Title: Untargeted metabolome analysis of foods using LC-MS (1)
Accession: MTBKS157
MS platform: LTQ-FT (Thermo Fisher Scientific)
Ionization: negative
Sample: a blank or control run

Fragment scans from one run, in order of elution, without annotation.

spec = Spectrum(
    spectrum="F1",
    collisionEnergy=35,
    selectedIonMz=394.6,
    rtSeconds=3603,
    mz_array=[190.0, 313.4, 314.5, 322.6, 331.0, 332.1, 348.4, 351.1, 355.4, 357.3, 364.1, 376.2, 377.0, 386.1],
    intensity_array=[22, 18, 26, 26, 39, 29, 100, 45, 27, 28, 17, 91, 62, 22]
)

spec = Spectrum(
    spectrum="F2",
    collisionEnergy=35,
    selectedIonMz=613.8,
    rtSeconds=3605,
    mz_array=[321.3, 334.6, 440.8, 449.4, 464.6, 517.3, 526.3, 544.9, 567.2, 568.2, 576.4, 589.1, 595.5, 596.2],
    intensity_array=[15, 17, 17, 19, 15, 20, 21, 19, 86, 27, 14, 22, 100, 18]
)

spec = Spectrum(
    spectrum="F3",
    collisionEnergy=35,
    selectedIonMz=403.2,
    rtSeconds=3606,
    mz_array=[249.6, 269.3, 288.9, 303.1, 323.3, 339.4, 343.2, 357.2, 358.7, 359.3, 367.5, 385.3, 386.1, 387.2],
    intensity_array=[10, 11, 30, 23, 13, 17, 25, 47, 19, 27, 11, 100, 13, 11]
)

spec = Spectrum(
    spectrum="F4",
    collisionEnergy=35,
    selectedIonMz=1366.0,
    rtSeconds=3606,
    mz_array=[1206.4, 1321.8],
    intensity_array=[100, 61]
)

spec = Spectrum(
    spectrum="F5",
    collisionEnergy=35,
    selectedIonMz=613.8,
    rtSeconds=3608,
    mz_array=[261.5, 311.0, 314.4, 423.2, 444.9, 521.7, 545.1, 549.2, 567.2, 567.9, 571.8, 577.2, 578.3, 582.2],
    intensity_array=[18, 19, 23, 21, 17, 22, 100, 38, 24, 96, 44, 50, 46, 43]
)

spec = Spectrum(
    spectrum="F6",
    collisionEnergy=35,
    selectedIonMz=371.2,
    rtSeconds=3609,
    mz_array=[153.1, 167.2, 213.2, 227.1, 301.4, 311.4, 325.3, 327.2, 335.3, 337.3, 343.1, 353.3, 354.3, 355.2],
    intensity_array=[5, 2, 3, 3, 2, 10, 8, 11, 5, 3, 3, 100, 4, 3]
)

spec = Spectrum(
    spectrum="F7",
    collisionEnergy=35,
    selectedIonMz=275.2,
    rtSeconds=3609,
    mz_array=[214.6, 229.3, 231.0, 257.3, 259.2],
    intensity_array=[1, 2, 3, 100, 7]
)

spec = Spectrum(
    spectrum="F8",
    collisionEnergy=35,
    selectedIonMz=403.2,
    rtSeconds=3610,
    mz_array=[219.3, 293.0, 294.2, 303.2, 307.3, 331.2, 339.7, 341.3, 349.4, 356.8, 357.4, 359.0, 367.2, 385.1],
    intensity_array=[27, 20, 16, 20, 15, 28, 17, 19, 34, 88, 49, 20, 26, 100]
)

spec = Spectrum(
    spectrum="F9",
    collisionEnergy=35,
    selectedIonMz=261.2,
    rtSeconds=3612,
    mz_array=[215.2, 217.1, 243.2, 245.2],
    intensity_array=[1, 1, 100, 3]
)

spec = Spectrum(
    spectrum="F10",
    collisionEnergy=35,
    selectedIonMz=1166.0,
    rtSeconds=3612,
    mz_array=[806.0, 905.9, 1005.9, 1147.2, 1151.2],
    intensity_array=[38, 42, 100, 15, 16]
)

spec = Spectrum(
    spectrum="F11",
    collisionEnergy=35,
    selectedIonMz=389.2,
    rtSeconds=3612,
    mz_array=[233.2, 293.3, 303.4, 330.9, 339.4, 343.1, 344.1, 345.8, 347.1, 353.2, 357.7, 370.3, 371.3, 372.3],
    intensity_array=[10, 17, 12, 10, 45, 53, 9, 23, 21, 55, 11, 10, 100, 13]
)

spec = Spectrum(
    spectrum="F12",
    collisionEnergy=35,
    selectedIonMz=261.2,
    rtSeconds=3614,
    mz_array=[215.0, 217.0, 243.2, 245.3],
    intensity_array=[2, 2, 100, 1]
)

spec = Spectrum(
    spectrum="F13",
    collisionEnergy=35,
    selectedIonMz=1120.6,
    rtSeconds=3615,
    mz_array=[1057.3, 1103.6, 1116.0],
    intensity_array=[15, 81, 100]
)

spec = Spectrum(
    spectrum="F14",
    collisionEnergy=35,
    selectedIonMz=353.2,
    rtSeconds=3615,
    mz_array=[201.1, 229.1, 254.9, 259.3, 281.7, 293.4, 307.0, 309.3, 316.2, 320.9, 335.2, 336.2, 337.3, 353.2],
    intensity_array=[4, 3, 5, 8, 4, 3, 7, 17, 4, 3, 100, 6, 33, 5]
)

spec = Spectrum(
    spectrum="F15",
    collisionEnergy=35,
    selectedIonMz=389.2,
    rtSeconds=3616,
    mz_array=[243.2, 258.9, 293.0, 301.0, 303.5, 321.1, 327.7, 329.5, 331.1, 343.2, 345.0, 353.3, 371.3, 373.7],
    intensity_array=[4, 4, 9, 4, 6, 4, 7, 5, 4, 28, 10, 10, 100, 6]
)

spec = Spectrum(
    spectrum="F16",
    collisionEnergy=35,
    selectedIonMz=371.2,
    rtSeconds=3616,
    mz_array=[116.5, 227.4, 229.0, 259.4, 277.3, 283.3, 303.2, 311.4, 325.0, 327.1, 335.4, 353.4, 355.2, 355.9],
    intensity_array=[5, 2, 4, 3, 3, 7, 4, 6, 5, 5, 3, 100, 3, 4]
)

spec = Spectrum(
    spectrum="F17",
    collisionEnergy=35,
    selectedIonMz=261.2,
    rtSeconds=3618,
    mz_array=[243.2, 245.2],
    intensity_array=[100, 2]
)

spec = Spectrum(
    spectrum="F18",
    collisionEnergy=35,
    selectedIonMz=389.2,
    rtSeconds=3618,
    mz_array=[258.9, 273.4, 289.0, 293.0, 299.4, 311.3, 315.0, 329.4, 339.5, 343.4, 345.3, 353.2, 357.3, 371.2],
    intensity_array=[9, 6, 10, 37, 5, 7, 7, 6, 9, 7, 17, 21, 7, 100]
)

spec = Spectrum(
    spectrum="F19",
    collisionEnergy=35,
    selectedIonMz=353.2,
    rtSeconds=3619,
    mz_array=[177.3, 179.3, 197.1, 241.4, 259.2, 296.4, 306.7, 309.2, 311.2, 316.0, 317.3, 335.2, 336.2, 337.3],
    intensity_array=[3, 3, 2, 3, 7, 3, 3, 11, 3, 6, 4, 100, 3, 14]
)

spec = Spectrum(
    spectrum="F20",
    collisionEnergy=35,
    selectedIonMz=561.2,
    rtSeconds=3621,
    mz_array=[255.2, 459.5, 465.3, 493.1, 498.8, 500.8, 502.8, 514.7, 515.6, 517.4, 525.3, 542.6, 543.3, 543.9],
    intensity_array=[26, 17, 16, 26, 33, 13, 24, 30, 25, 26, 31, 100, 66, 49]
)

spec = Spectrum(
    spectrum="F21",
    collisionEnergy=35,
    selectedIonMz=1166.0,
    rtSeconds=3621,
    mz_array=[824.4, 906.1, 1006.2, 1018.4, 1047.2, 1091.7, 1097.6, 1136.6],
    intensity_array=[14, 10, 100, 12, 7, 13, 4, 12]
)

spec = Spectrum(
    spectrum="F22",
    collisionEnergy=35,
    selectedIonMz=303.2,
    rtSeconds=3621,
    mz_array=[207.0, 223.3, 259.2, 273.1, 285.2, 287.2],
    intensity_array=[1, 1, 4, 3, 100, 3]
)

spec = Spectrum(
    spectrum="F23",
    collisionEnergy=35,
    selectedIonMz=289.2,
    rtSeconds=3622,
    mz_array=[175.1, 187.3, 217.1, 219.5, 227.2, 245.3, 261.2, 271.2, 273.2],
    intensity_array=[2, 1, 2, 2, 2, 5, 2, 100, 2]
)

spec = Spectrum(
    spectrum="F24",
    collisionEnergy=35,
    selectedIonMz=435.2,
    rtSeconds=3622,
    mz_array=[181.1, 277.0, 285.2, 321.4, 339.2, 343.3, 388.8, 389.5, 391.1, 393.1, 399.0, 415.2, 417.0, 419.2],
    intensity_array=[13, 8, 6, 6, 13, 11, 45, 5, 27, 9, 20, 10, 100, 6]
)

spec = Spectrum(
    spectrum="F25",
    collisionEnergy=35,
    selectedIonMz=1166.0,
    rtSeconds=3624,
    mz_array=[348.0, 371.0, 857.3, 906.1, 1006.2, 1083.2],
    intensity_array=[3, 3, 4, 8, 100, 5]
)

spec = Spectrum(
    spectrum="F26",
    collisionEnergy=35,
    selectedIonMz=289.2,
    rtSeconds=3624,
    mz_array=[162.9, 174.9, 217.2, 245.1, 253.1, 255.0, 262.1, 271.2, 271.9],
    intensity_array=[1, 1, 1, 4, 2, 1, 1, 100, 2]
)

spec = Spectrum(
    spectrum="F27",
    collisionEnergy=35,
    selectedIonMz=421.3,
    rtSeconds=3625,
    mz_array=[235.1, 263.5, 325.4, 339.3, 341.3, 353.2, 357.2, 367.0, 375.1, 377.3, 385.2, 386.4, 393.3, 403.0],
    intensity_array=[40, 12, 34, 21, 11, 15, 23, 21, 100, 16, 29, 34, 24, 80]
)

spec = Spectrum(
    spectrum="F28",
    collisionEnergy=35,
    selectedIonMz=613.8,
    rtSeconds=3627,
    mz_array=[208.1, 230.8, 354.5, 455.0, 509.5, 529.1, 545.0, 546.1, 567.2, 571.1, 583.7, 589.5, 594.9, 596.1],
    intensity_array=[12, 8, 24, 12, 20, 13, 26, 7, 100, 15, 23, 7, 33, 79]
)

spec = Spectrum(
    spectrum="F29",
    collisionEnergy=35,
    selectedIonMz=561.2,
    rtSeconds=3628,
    mz_array=[334.0, 392.2, 393.1, 413.9, 465.6, 471.9, 493.2, 500.1, 514.6, 516.8, 542.9, 544.0, 545.8, 557.1],
    intensity_array=[17, 31, 30, 41, 14, 15, 25, 43, 81, 52, 100, 22, 49, 18]
)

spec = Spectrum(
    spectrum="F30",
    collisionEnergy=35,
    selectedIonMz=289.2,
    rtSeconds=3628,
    mz_array=[227.2, 243.7, 245.0, 246.0, 262.5, 271.2, 273.3],
    intensity_array=[2, 1, 6, 1, 2, 100, 3]
)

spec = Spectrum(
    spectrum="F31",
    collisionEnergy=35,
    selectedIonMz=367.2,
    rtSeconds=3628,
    mz_array=[170.7, 218.1, 239.3, 255.1, 273.1, 293.3, 307.2, 309.2, 321.3, 323.1, 323.9, 331.3, 333.2, 349.3],
    intensity_array=[7, 5, 7, 9, 8, 7, 13, 7, 18, 6, 7, 13, 15, 100]
)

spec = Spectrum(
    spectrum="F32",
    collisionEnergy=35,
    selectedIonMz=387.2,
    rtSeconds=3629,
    mz_array=[146.8, 275.7, 290.9, 300.3, 307.3, 311.3, 323.3, 327.3, 341.2, 343.4, 349.9, 351.4, 352.3, 369.2],
    intensity_array=[8, 12, 11, 8, 9, 17, 11, 10, 23, 12, 18, 48, 11, 100]
)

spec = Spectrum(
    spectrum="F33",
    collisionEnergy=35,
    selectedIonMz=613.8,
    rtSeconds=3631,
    mz_array=[312.9, 328.1, 341.0, 343.4, 440.0, 481.3, 514.1, 517.3, 530.1, 545.1, 567.0, 567.8, 595.3, 596.3],
    intensity_array=[20, 26, 24, 17, 17, 22, 27, 58, 19, 18, 20, 17, 100, 67]
)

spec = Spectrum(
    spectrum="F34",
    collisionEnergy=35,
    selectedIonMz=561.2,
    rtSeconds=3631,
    mz_array=[222.1, 274.2, 311.5, 371.0, 486.9, 497.3, 498.3, 503.5, 514.5, 515.2, 525.6, 542.4, 543.1, 547.9],
    intensity_array=[31, 37, 27, 32, 32, 43, 25, 28, 23, 100, 26, 31, 67, 25]
)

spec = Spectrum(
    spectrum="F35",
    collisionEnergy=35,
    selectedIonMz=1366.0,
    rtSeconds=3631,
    mz_array=[489.1, 879.2, 1206.0, 1303.8],
    intensity_array=[79, 100, 77, 93]
)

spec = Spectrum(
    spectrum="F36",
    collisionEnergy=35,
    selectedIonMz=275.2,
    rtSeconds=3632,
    mz_array=[137.3, 231.0, 257.2, 259.2],
    intensity_array=[1, 2, 100, 2]
)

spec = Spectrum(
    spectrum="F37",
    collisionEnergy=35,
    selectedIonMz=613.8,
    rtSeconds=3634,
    mz_array=[384.5, 425.5, 517.2, 540.8, 542.2, 545.9, 552.1, 559.0, 567.3, 586.3, 595.1, 595.8, 596.5, 604.3],
    intensity_array=[16, 16, 25, 100, 26, 20, 20, 61, 96, 22, 33, 22, 23, 33]
)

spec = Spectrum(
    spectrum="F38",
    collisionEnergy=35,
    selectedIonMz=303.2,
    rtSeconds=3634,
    mz_array=[146.8, 225.5, 256.8, 259.2, 285.3, 287.3],
    intensity_array=[1, 2, 1, 3, 100, 4]
)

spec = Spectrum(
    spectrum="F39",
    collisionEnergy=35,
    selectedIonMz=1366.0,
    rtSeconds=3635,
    mz_array=[1348.4],
    intensity_array=[100]
)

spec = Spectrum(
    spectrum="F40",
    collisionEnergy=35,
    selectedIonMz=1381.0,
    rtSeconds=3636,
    mz_array=[1122.8, 1247.8, 1290.6, 1318.6, 1360.6],
    intensity_array=[55, 100, 88, 89, 82]
)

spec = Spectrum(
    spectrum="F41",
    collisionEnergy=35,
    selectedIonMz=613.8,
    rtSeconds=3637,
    mz_array=[457.4, 468.1, 511.1, 517.3, 528.0, 534.9, 545.4, 554.9, 567.1, 567.8, 576.0, 577.2, 591.7, 596.0],
    intensity_array=[45, 31, 45, 73, 32, 100, 31, 34, 76, 49, 34, 43, 40, 70]
)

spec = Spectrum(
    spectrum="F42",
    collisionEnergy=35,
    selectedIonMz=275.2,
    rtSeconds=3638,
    mz_array=[211.1, 231.1, 257.3, 259.3],
    intensity_array=[1, 3, 100, 2]
)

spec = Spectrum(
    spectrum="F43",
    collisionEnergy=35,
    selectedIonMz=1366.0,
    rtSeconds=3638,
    mz_array=[1303.9],
    intensity_array=[100]
)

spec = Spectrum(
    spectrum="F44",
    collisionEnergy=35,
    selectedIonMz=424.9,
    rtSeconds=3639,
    mz_array=[251.3, 335.1, 356.2, 361.3, 363.4, 373.2, 378.1, 379.3, 380.2, 381.3, 389.1, 406.1, 406.8, 407.6],
    intensity_array=[11, 32, 27, 19, 29, 16, 21, 100, 16, 13, 50, 35, 28, 22]
)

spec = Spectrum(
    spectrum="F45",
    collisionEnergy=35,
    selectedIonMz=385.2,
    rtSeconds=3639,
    mz_array=[224.9, 273.3, 305.2, 311.1, 315.2, 338.5, 339.2, 340.4, 341.3, 349.4, 350.3, 362.4, 367.2, 368.0],
    intensity_array=[7, 7, 10, 8, 5, 6, 28, 6, 31, 14, 15, 10, 100, 15]
)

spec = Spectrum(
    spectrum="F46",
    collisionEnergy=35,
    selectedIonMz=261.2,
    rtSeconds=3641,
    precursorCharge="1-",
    mz_array=[217.0, 243.1, 245.3],
    intensity_array=[1, 100, 1]
)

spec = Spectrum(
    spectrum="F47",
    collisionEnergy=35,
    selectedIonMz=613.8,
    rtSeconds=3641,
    mz_array=[450.7, 486.5, 493.6, 524.2, 548.6, 567.1, 568.2, 570.1, 578.1, 590.8, 593.0, 595.0, 595.8, 598.0],
    intensity_array=[12, 22, 8, 21, 19, 47, 97, 25, 12, 12, 11, 100, 17, 15]
)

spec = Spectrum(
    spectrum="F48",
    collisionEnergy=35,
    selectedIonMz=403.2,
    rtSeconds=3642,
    mz_array=[185.9, 199.8, 205.1, 215.1, 255.2, 257.1, 282.3, 289.0, 307.0, 323.4, 357.3, 359.0, 367.4, 385.1],
    intensity_array=[10, 15, 15, 11, 10, 25, 13, 77, 27, 15, 37, 40, 26, 100]
)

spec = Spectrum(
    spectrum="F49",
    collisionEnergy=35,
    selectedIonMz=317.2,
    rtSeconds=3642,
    mz_array=[205.1, 255.4, 270.8, 273.1, 281.1, 283.1, 299.2, 300.9],
    intensity_array=[1, 2, 2, 2, 10, 1, 100, 1]
)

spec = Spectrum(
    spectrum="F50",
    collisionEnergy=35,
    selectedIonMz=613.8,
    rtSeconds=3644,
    mz_array=[321.4, 469.4, 517.3, 524.0, 525.5, 535.5, 567.1, 568.0, 591.0, 595.5, 596.4, 597.1, 604.1, 605.1],
    intensity_array=[14, 39, 12, 12, 19, 15, 41, 27, 14, 100, 29, 14, 14, 39]
)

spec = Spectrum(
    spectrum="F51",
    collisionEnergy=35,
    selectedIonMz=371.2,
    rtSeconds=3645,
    mz_array=[173.1, 185.3, 235.3, 255.2, 259.1, 271.2, 286.8, 297.0, 309.2, 325.2, 327.2, 335.4, 351.5, 353.3],
    intensity_array=[4, 3, 3, 7, 11, 6, 3, 4, 4, 10, 25, 4, 5, 100]
)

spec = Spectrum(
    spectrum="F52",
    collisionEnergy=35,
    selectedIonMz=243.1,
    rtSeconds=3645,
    mz_array=[92.9, 113.1, 137.0, 143.0, 175.0, 181.3, 183.1, 199.1, 206.9, 215.1, 216.9, 225.2, 226.1, 227.2],
    intensity_array=[18, 7, 6, 6, 10, 11, 53, 98, 22, 13, 5, 100, 20, 63]
)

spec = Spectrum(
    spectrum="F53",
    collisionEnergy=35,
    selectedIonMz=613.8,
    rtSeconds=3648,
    mz_array=[353.2, 455.6, 496.6, 506.1, 517.8, 541.6, 567.2, 568.2, 576.4, 582.5, 587.0, 590.8, 595.2, 598.5],
    intensity_array=[27, 18, 13, 22, 14, 26, 33, 14, 22, 22, 42, 18, 100, 29]
)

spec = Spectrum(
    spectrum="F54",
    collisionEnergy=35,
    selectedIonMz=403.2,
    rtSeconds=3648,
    mz_array=[306.9, 317.1, 321.2, 331.2, 339.3, 343.5, 357.1, 359.1, 366.3, 367.4, 369.3, 374.9, 385.1, 403.0],
    intensity_array=[45, 29, 20, 35, 54, 29, 100, 33, 23, 26, 20, 19, 94, 19]
)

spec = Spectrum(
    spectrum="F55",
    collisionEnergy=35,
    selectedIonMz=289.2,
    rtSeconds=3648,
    mz_array=[209.3, 243.7, 245.2, 253.3, 256.6, 261.8, 271.2, 273.3],
    intensity_array=[1, 3, 4, 2, 1, 2, 100, 4]
)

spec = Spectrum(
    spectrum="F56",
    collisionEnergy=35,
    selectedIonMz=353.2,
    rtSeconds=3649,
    mz_array=[128.1, 201.0, 259.3, 269.1, 290.9, 297.0, 307.0, 309.2, 309.9, 317.1, 318.1, 335.3, 337.1, 353.2],
    intensity_array=[3, 3, 14, 8, 4, 5, 8, 14, 3, 3, 4, 100, 16, 3]
)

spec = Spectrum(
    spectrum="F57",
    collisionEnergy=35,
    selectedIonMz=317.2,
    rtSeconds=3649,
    mz_array=[223.2, 237.2, 244.8, 271.2, 273.2, 281.3, 299.2, 301.4],
    intensity_array=[2, 1, 1, 1, 2, 12, 100, 3]
)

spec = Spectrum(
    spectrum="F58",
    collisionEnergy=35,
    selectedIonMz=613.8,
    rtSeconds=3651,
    mz_array=[240.8, 340.2, 396.0, 472.3, 518.5, 530.0, 551.0, 566.9, 567.7, 577.5, 595.0, 599.3, 604.8, 613.6],
    intensity_array=[11, 43, 27, 20, 26, 10, 29, 52, 58, 100, 56, 32, 57, 50]
)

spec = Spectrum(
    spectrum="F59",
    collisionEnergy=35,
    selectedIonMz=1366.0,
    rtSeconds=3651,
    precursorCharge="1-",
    mz_array=[1058.9],
    intensity_array=[100]
)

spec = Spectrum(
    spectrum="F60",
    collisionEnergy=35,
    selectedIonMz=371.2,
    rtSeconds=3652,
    mz_array=[147.0, 148.8, 189.0, 199.1, 227.2, 271.3, 291.2, 299.0, 303.2, 327.5, 335.3, 353.3],
    intensity_array=[7, 5, 4, 7, 4, 20, 5, 4, 6, 4, 22, 100]
)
